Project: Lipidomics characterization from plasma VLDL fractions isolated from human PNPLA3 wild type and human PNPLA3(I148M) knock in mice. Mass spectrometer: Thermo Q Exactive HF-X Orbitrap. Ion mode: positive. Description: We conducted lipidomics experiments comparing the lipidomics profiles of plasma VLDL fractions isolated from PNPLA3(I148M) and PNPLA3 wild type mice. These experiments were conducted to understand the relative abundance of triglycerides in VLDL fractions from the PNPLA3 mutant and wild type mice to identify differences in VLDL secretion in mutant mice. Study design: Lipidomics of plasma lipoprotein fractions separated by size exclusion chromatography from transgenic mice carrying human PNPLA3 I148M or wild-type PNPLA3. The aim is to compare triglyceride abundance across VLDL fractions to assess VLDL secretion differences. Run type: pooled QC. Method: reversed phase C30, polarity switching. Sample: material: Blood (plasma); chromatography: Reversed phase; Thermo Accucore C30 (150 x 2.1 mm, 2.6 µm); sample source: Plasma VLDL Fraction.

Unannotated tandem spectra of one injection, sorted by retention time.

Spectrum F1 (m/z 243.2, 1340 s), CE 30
strong (>30%): 61.1 61.1 66.1 66.1 72.2 146.4 159.4 173.6 215.6 224.4

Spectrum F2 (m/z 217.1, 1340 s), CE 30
strong (>30%): 63.0 68.2 71.1 75.1 92.9 107.5 127.4 140.7 162.2 168.8

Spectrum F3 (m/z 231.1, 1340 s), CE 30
strong (>30%): 65.4 65.5 68.2 71.0 88.5 107.6 111.4 116.6 125.7 224.9

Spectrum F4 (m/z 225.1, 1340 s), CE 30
strong (>30%): 62.9 62.9 65.5 68.2 71.1 74.1 74.1 78.7 194.3 197.7

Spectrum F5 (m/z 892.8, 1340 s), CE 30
strong (>30%): 77.2 77.3 102.1 107.4 113.4 129.2 174.6 301.5 389.6 502.8

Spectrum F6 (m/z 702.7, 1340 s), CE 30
strong (>30%): 63.4 84.1 97.0 100.7 132.1 230.5 301.5 359.1 584.2 650.7

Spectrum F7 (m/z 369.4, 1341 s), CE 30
strong (>30%): 62.5 70.6 76.8 135.0 157.3 170.2 209.9 225.6 301.5 353.6

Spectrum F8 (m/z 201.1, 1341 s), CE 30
strong (>30%): 57.8 60.4 65.0 70.6 73.7 84.1 88.0 102.1 121.7 148.9

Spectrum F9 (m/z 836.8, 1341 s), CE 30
strong (>30%): 64.4 68.0 77.0 81.9 200.6 224.1 224.1 350.4 516.7 826.9

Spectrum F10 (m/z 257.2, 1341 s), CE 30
strong (>30%): 58.5 61.6 63.3 68.5 79.8 85.0 118.5 224.1 225.0 236.9

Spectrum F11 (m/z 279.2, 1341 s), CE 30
strong (>30%): 68.2 68.3 74.2 222.2
medium (5-30%): 63.0 65.6 68.2 68.2 97.8 141.8

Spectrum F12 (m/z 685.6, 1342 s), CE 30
strong (>30%): 63.1 65.7 67.4 68.4 71.1 77.5 150.7 225.6 271.5 543.5

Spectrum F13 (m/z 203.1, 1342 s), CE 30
strong (>30%): 63.1 65.6 68.3 68.3 77.5 88.3 100.1 102.1 115.4 161.3

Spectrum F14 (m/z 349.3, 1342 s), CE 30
strong (>30%): 301.5
medium (5-30%): 59.1 65.5 68.2 76.2 84.6 123.7 137.4 206.2 272.6

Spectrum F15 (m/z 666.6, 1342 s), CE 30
strong (>30%): 65.7 71.2 71.3 74.4 77.6 84.9 107.9 220.9 301.5 392.3

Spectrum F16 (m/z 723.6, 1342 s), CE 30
strong (>30%): 68.3 71.2 74.2 74.2 97.7 125.1 143.8 204.8 225.5 397.5

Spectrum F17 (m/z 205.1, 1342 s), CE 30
strong (>30%): 52.3 54.0 61.6 63.0 65.6 65.7 71.2 84.6 144.9 154.3

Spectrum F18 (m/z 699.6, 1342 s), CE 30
strong (>30%): 60.5 61.1 141.8 162.7 223.2 301.5 312.9 330.5 428.2 543.9

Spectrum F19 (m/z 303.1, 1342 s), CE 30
strong (>30%): 58.8 59.7 63.5 66.1 120.3 135.0 141.5 154.1 223.2 223.2

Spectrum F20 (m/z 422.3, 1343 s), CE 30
strong (>30%): 222.4
medium (5-30%): 62.9 68.1 68.3 81.0 102.5 121.3 134.5 301.5 342.9

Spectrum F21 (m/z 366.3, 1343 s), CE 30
strong (>30%): 68.2 71.0 71.0 74.1 84.6 154.0 291.4 301.5 301.5 359.1

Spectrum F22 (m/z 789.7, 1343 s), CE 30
strong (>30%): 65.4 65.8 66.9 68.1 70.9 134.5 168.0 225.3 225.3 301.5

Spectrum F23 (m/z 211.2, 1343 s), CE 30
strong (>30%): 55.9 63.5 63.5 66.1 75.4 101.4 119.8 120.6 130.9 197.2

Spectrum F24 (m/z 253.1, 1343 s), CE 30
strong (>30%): 65.5 67.1 84.6 152.6 204.5 222.0 224.4 224.4 225.4 252.8

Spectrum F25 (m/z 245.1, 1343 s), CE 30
strong (>30%): 63.0 65.4 65.5 71.0 84.5 102.1 106.4 221.5 222.7 222.7

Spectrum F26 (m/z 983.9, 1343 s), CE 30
strong (>30%): 71.0 75.7 147.2 191.3 200.3 264.9 408.4 452.2 786.4 970.4

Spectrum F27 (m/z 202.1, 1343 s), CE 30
strong (>30%): 51.6 58.7 63.5 65.9 65.9 68.8 78.0 93.7 141.3 161.1

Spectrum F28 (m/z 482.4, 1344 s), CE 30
strong (>30%): 221.3
medium (5-30%): 63.5 89.3 108.7 181.0 201.4 274.9 298.9 301.5 387.1

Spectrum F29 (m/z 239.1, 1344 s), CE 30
strong (>30%): 65.5 65.5 68.2 68.2 71.0 81.2 86.4 114.3 223.8 233.9

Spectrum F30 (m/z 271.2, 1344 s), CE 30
strong (>30%): 68.2 93.6 156.1 170.3 178.8 224.3
medium (5-30%): 68.2 68.3 172.8 206.6

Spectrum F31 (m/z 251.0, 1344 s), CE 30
strong (>30%): 60.6 60.7 62.9 65.4 65.6 68.2 77.4 92.1 138.1 160.0

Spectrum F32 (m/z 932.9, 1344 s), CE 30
strong (>30%): 221.5 301.5 301.5
medium (5-30%): 65.6 77.4 116.2 133.6 171.6 284.3 545.4

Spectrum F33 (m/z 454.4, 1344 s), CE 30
strong (>30%): 221.5 221.5 301.5
medium (5-30%): 63.5 66.1 66.7 74.7 74.8 81.6 137.5

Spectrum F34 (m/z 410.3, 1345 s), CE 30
strong (>30%): 62.9 65.5 151.8 301.5 301.5
medium (5-30%): 52.0 54.7 77.5 107.7 284.1

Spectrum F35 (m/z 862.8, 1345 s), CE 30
strong (>30%): 62.9 68.2 77.2 98.0 141.5 220.8 301.5 302.7 360.5 417.3

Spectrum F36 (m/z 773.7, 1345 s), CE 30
strong (>30%): 62.9 65.5 71.1 74.1 74.1 80.9 224.5 224.6 301.5 514.1

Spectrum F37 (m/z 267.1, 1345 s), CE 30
strong (>30%): 63.1 63.1 63.4 65.6 65.6 68.3 68.4 77.6 156.9 223.1

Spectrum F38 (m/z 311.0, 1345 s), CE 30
strong (>30%): 52.3 65.5 68.2 68.3 71.1 74.2 137.8 139.7 223.0 225.3

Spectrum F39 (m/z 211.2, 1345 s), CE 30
strong (>30%): 65.5 65.5 65.5 67.1 69.1 80.7 88.5 101.3 123.6 155.3

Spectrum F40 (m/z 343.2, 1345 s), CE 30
strong (>30%): 65.5 68.2 69.0 118.3 118.7 122.4 162.4 222.9 222.9 299.0

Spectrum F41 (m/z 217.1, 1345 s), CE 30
strong (>30%): 56.6 61.7 65.5 68.4 74.2 77.5 188.6 202.4

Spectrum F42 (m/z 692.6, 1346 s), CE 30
strong (>30%): 65.4 68.2 74.1 76.7 77.3 118.4 301.5 301.5 415.4 552.2

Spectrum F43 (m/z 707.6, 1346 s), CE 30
strong (>30%): 61.9 63.0 65.4 68.2 68.2 301.5 504.5 504.6 575.2 654.0

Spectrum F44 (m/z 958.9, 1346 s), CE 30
strong (>30%): 301.5
medium (5-30%): 79.7 89.2 91.1 103.8 190.6 348.7 431.9 490.1 730.7

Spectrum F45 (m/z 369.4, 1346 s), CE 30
strong (>30%): 60.4 63.1 65.7 68.4 68.4 112.6 118.8 173.0 224.8 320.5

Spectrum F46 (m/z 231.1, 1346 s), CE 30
strong (>30%): 65.6 68.3 68.3 68.3 68.4 71.2 74.3 74.4 224.9 224.9

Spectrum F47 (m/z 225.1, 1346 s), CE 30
strong (>30%): 57.2 59.6 60.6 65.5 68.2 71.2 80.9 81.5 92.8 151.1

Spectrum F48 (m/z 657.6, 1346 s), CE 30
strong (>30%): 221.9 301.5
medium (5-30%): 65.6 68.2 68.3 77.6 103.2 127.3 153.4 208.8

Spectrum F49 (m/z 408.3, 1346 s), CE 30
strong (>30%): 221.9 301.5
medium (5-30%): 55.2 66.1 218.1 266.6 301.5 306.5 345.4 383.5

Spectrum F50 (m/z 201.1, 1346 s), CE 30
strong (>30%): 65.4 68.1 92.3 119.8 141.3 155.7 165.5 166.1 172.3 180.2

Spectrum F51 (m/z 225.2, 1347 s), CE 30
strong (>30%): 56.8 57.5 66.3 68.2 68.2 102.0 102.1 151.4 163.3 186.3

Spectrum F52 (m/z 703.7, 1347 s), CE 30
strong (>30%): 58.8 61.1 67.8 85.3 105.9 129.7 301.5 527.1 548.6 616.7

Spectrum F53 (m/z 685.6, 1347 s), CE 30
strong (>30%): 68.2 84.6 147.1 189.8 220.6 224.8 224.8 304.5 380.7 422.0

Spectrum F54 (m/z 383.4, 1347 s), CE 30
strong (>30%): 71.1 77.5 84.0 101.6 107.4 158.0 211.3 224.8 224.8 333.7

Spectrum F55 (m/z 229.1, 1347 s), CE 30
strong (>30%): 60.4 68.1 74.0 74.2 77.3 118.7 133.7 163.2 224.2
medium (5-30%): 52.9

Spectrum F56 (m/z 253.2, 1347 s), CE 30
strong (>30%): 63.4 63.5 65.9 68.7 74.8 82.2 147.4 157.0 213.0 224.2

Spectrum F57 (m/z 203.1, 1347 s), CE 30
strong (>30%): 63.0 68.2 73.8 83.6 84.3 92.7 92.8 102.2 132.2 200.9

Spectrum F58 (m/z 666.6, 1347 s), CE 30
strong (>30%): 65.5 74.1 74.1 96.6 206.0 222.6 264.0 301.5 301.5 395.2

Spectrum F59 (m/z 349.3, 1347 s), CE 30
strong (>30%): 65.5 68.2 68.2 74.0 301.5
medium (5-30%): 56.1 68.0 71.0 77.4 199.2

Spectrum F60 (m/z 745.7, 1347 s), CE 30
strong (>30%): 301.5
medium (5-30%): 63.0 65.5 71.2 73.8 90.4 91.6 160.6 209.1 279.2

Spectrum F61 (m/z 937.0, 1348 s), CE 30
strong (>30%): 68.7 68.8 83.0 85.2 138.6 301.5 301.5 353.8 649.7 651.0

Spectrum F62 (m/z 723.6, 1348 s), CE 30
strong (>30%): 56.2 65.5 74.2 77.8 81.0 86.9 135.6 270.3 301.5 606.9

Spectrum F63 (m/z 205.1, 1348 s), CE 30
strong (>30%): 62.9 65.5 65.6 68.2 73.3 82.1 113.4 117.1 139.0 141.0

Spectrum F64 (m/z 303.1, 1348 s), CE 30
strong (>30%): 62.9 71.0 71.0 74.0 74.0 108.5 206.6 225.1 227.2 301.5

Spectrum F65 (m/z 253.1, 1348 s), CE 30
strong (>30%): 222.4
medium (5-30%): 58.0 61.9 71.2 74.3 93.0 170.4 172.9 176.6 222.7

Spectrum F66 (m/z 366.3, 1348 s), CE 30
strong (>30%): 221.8 221.8 301.5
medium (5-30%): 52.7 68.2 74.3 102.4 122.7 211.6 243.4

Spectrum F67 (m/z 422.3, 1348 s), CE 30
strong (>30%): 65.5 68.2 71.0 71.1 84.6 87.6 103.8 161.4 301.5 301.5

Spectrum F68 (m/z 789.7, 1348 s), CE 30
strong (>30%): 301.5
medium (5-30%): 60.6 62.9 65.5 65.5 65.5 80.9 249.4 301.5 595.7

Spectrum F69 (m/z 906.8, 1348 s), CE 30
strong (>30%): 78.1 95.7 105.1 196.8 238.4 301.5 415.7 549.0 657.3 685.7

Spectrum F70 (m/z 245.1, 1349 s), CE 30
strong (>30%): 223.0
medium (5-30%): 62.8 65.6 68.3 68.3 68.3 68.3 68.3 72.9 114.4

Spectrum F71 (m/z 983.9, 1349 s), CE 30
strong (>30%): 68.1 70.1 81.7 90.6 92.7 97.2 113.2 225.6 532.2 594.6

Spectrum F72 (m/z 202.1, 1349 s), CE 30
strong (>30%): 55.6 56.6 57.2 62.1 68.7 74.7 81.4 85.2 93.7 117.9

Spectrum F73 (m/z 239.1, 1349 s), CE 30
strong (>30%): 59.0 63.0 68.2 68.2 77.4 152.6 180.0 186.3 208.3 229.6

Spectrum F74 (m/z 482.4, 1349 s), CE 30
strong (>30%): 63.0 68.1 68.2 68.2 68.2 148.2 222.6 301.5 341.9 462.0

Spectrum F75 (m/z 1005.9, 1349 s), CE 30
strong (>30%): 71.6 81.5 112.8 298.5 301.5 408.1 435.6 580.7 764.8 887.3

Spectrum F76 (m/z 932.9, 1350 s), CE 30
strong (>30%): 68.3 178.5 222.1 301.5 524.4 635.2 704.3 706.9
medium (5-30%): 189.5 323.1

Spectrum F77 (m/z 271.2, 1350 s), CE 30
strong (>30%): 54.4 57.4 65.4 65.4 68.1 77.3 80.7 144.4 217.0 224.3

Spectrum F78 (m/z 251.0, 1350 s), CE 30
strong (>30%): 68.2 70.9 83.9 109.2 112.4 177.0 182.6 216.6 225.4 225.4

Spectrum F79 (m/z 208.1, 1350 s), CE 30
strong (>30%): 57.6 57.7 59.4 63.5 68.8 93.5 114.2 128.3 129.5 129.6

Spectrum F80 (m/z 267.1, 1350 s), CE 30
strong (>30%): 221.9
medium (5-30%): 63.0 63.3 65.6 68.3 84.1 129.4 195.7 205.6 240.2

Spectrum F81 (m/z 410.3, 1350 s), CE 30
strong (>30%): 72.0 77.4 77.4 79.7 105.0 158.3 224.5 301.5 348.9 349.6

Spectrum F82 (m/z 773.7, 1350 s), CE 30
strong (>30%): 62.9 68.1 80.6 102.1 134.6 158.3 225.3 301.5 403.4 706.6

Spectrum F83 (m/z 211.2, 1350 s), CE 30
strong (>30%): 58.8 66.0 70.1 83.9 85.7 113.9 132.0 161.6 161.9 183.4

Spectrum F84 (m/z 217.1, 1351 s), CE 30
strong (>30%): 65.0 67.5 70.4 70.5 73.8 76.8 77.0 106.8 158.0 194.6

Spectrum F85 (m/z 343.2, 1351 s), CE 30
strong (>30%): 50.9 64.9 65.0 139.4 185.7 222.9
medium (5-30%): 177.5 189.0 220.8 301.4

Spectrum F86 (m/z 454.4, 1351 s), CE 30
strong (>30%): 55.0 67.6 67.7 86.0 181.8 190.1 223.1 223.1 234.6 301.5

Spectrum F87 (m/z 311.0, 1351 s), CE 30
strong (>30%): 63.2 77.6 81.1 84.8 223.1 223.1 301.5
medium (5-30%): 104.2 166.3 233.7

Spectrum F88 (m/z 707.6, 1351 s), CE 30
strong (>30%): 222.3
medium (5-30%): 55.8 66.5 68.2 94.8 126.6 145.2 299.2 301.5 577.2

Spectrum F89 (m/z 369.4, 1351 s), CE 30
strong (>30%): 65.5 65.5 71.0 77.3 84.4 167.8 193.3 225.3 342.5 346.1

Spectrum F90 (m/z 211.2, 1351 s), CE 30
strong (>30%): 62.4 62.9 65.5 66.8 68.2 68.3 96.7 151.7 196.2 202.3

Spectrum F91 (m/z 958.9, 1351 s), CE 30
strong (>30%): 301.5 730.9
medium (5-30%): 76.3 77.5 106.2 154.5 175.5 202.8 432.1 459.0

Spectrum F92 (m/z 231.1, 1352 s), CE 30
strong (>30%): 59.7 65.6 65.6 65.7 71.2 75.3 88.8 126.4 128.6 224.9

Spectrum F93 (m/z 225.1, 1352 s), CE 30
strong (>30%): 62.9 63.0 63.0 65.5 65.5 68.2 68.3 74.2 77.4 145.9

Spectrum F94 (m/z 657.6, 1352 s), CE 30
strong (>30%): 63.0 65.5 65.5 65.5 68.2 71.0 122.0 197.7 301.5 449.8

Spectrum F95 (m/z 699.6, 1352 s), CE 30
strong (>30%): 58.7 61.1 63.4 63.5 63.6 71.6 98.1 219.9 257.5 301.5

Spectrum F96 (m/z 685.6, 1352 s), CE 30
strong (>30%): 221.7
medium (5-30%): 61.0 67.2 77.6 124.0 282.7 301.5 343.8 362.5 365.7

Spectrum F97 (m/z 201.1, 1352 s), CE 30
strong (>30%): 65.5 65.5 71.1 77.4 84.6 88.6 107.7 109.0 110.0 130.0

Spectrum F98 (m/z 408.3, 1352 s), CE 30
strong (>30%): 65.3 68.1 70.9 129.1 146.6 166.1 219.7 224.3 281.4 344.2

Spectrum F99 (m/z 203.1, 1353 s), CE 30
strong (>30%): 59.3 68.2 73.6 74.1 74.2 90.7 92.8 115.3 128.2 192.7

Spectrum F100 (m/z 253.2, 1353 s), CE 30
strong (>30%): 53.8 62.9 65.4 66.9 67.9 74.0 101.7 118.7 224.8 224.8
